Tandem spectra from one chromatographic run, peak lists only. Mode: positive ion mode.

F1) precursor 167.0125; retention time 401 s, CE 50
ion 43.4986: 87
ion 80.9120: 100
ion 81.0745: 89
ion 85.8449: 95

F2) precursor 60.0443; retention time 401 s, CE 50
ion 42.0336: 2
ion 43.0178: 34
ion 45.9271: 1
ion 49.8772: 1
ion 60.0443: 100

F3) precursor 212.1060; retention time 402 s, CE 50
ion 58.0650: 100
ion 59.2693: 51
ion 89.3415: 56
ion 168.0686: 78

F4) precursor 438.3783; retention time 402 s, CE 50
ion 64.9830: 86
ion 83.0607: 84
ion 88.0989: 98
ion 239.8593: 100
ion 306.3777: 93
ion 433.0876: 84

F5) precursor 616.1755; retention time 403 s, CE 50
ion 468.1047: 4
ion 469.1093: 2
ion 481.1092: 2
ion 482.1175: 7
ion 483.1259: 11
ion 496.1334: 3
ion 497.1420: 40
ion 498.1495: 59
ion 557.1627: 60
ion 616.1757: 100

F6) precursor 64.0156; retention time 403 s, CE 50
ion 56.0408: 100
ion 58.8039: 99
ion 59.1997: 95

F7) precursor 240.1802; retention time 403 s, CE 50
ion 56.0902: 89
ion 58.0650: 100
ion 98.4307: 94
ion 107.7447: 90
ion 211.7922: 93

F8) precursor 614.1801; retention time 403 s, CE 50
ion 153.0314: 15
ion 182.1505: 14
ion 495.1456: 58
ion 496.1525: 79
ion 555.1660: 75
ion 614.1818: 100

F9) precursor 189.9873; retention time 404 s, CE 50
ion 48.1049: 83
ion 48.1330: 80
ion 48.5176: 79
ion 54.8946: 85
ion 82.9755: 72
ion 150.0202: 100

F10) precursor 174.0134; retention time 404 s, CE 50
ion 54.6430: 87
ion 60.4364: 92
ion 65.3937: 100
ion 80.3717: 95
ion 100.4969: 93
ion 101.0758: 97

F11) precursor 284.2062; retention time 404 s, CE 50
ion 54.7409: 100
ion 98.7258: 69

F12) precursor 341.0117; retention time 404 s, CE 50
ion 84.7617: 84
ion 94.2243: 89
ion 105.4594: 100
ion 113.3192: 82
ion 176.8136: 86
ion 217.4293: 85

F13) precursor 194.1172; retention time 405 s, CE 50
ion 58.0652: 33
ion 97.8870: 9
ion 107.0489: 25
ion 135.0437: 100
ion 194.1175: 46

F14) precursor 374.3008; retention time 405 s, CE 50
ion 51.6999: 84
ion 66.4639: 80
ion 70.4543: 76
ion 73.0903: 100
ion 91.3348: 85
ion 109.3092: 79
ion 144.5315: 78
ion 182.5758: 83
ion 260.9300: 91
ion 260.9676: 97

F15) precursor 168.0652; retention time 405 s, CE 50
ion 46.0649: 19
ion 123.0106: 16
ion 150.0550: 28
ion 153.0893: 14
ion 168.0685: 100

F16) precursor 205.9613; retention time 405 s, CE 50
ion 52.2559: 89
ion 77.7607: 92
ion 148.3275: 100

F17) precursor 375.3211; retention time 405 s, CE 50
ion 56.6613: 79
ion 85.5012: 80
ion 93.5592: 72
ion 106.6456: 100
ion 135.6829: 77
ion 327.2350: 87

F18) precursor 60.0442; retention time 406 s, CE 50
ion 42.0338: 2
ion 43.0178: 37
ion 55.0054: 1
ion 56.2524: 1
ion 60.0443: 100

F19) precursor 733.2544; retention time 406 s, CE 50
ion 323.0600: 24
ion 497.1436: 43
ion 498.1520: 70
ion 557.1661: 100
ion 616.1776: 82

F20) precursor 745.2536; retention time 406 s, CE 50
ion 172.0163: 7
ion 483.1272: 16
ion 497.1457: 35
ion 498.1485: 50
ion 557.1623: 83
ion 616.1778: 100

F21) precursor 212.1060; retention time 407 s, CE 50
ion 58.0651: 100
ion 65.8620: 45
ion 69.3697: 48
ion 80.6340: 43
ion 131.7092: 48
ion 168.0691: 71

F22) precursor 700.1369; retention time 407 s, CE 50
ion 108.8787: 100
ion 142.6909: 96
ion 544.4772: 89

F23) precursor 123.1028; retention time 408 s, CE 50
ion 59.0676: 14
ion 76.0941: 100
ion 80.0496: 4
ion 123.1033: 3

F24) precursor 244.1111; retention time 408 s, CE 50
ion 70.2477: 89
ion 94.1718: 65
ion 94.5500: 80
ion 98.2933: 79
ion 110.7082: 79
ion 141.0482: 100
ion 173.6762: 72

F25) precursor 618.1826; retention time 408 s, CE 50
ion 224.1308: 34
ion 499.1472: 34
ion 501.1417: 100
ion 560.1630: 59

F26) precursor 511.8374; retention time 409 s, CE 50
ion 59.9370: 90
ion 268.2399: 100
ion 334.0783: 86
ion 453.4267: 89

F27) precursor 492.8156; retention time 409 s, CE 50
ion 53.1235: 70
ion 53.9400: 75
ion 56.7978: 100
ion 64.1419: 80
ion 79.6310: 89
ion 89.0609: 76
ion 95.4192: 79

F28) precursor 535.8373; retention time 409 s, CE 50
ion 191.8347: 97
ion 268.7373: 80
ion 325.1007: 83
ion 473.2038: 100

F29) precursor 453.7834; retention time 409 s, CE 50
ion 71.6475: 84
ion 85.5246: 89
ion 94.4894: 91
ion 102.0216: 90
ion 175.5162: 100

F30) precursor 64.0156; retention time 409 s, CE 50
ion 40.4918: 98
ion 43.9597: 89
ion 49.0636: 95
ion 49.2252: 94
ion 51.1454: 91
ion 53.8170: 87
ion 55.8368: 86
ion 56.8400: 100
ion 61.0086: 98
ion 61.7759: 92

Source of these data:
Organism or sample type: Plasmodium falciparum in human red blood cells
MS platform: Thermo Orbitrap Exploris 240
Run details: strain: PfD7-GFP; material: red blood cells; time: 12 h; health: infected; treatment: vehicle (DMSO); chromatography: HILIC; Atlantis Premier BEH Z-HILIC (100 x 2.1mm, 1.7um)
Study: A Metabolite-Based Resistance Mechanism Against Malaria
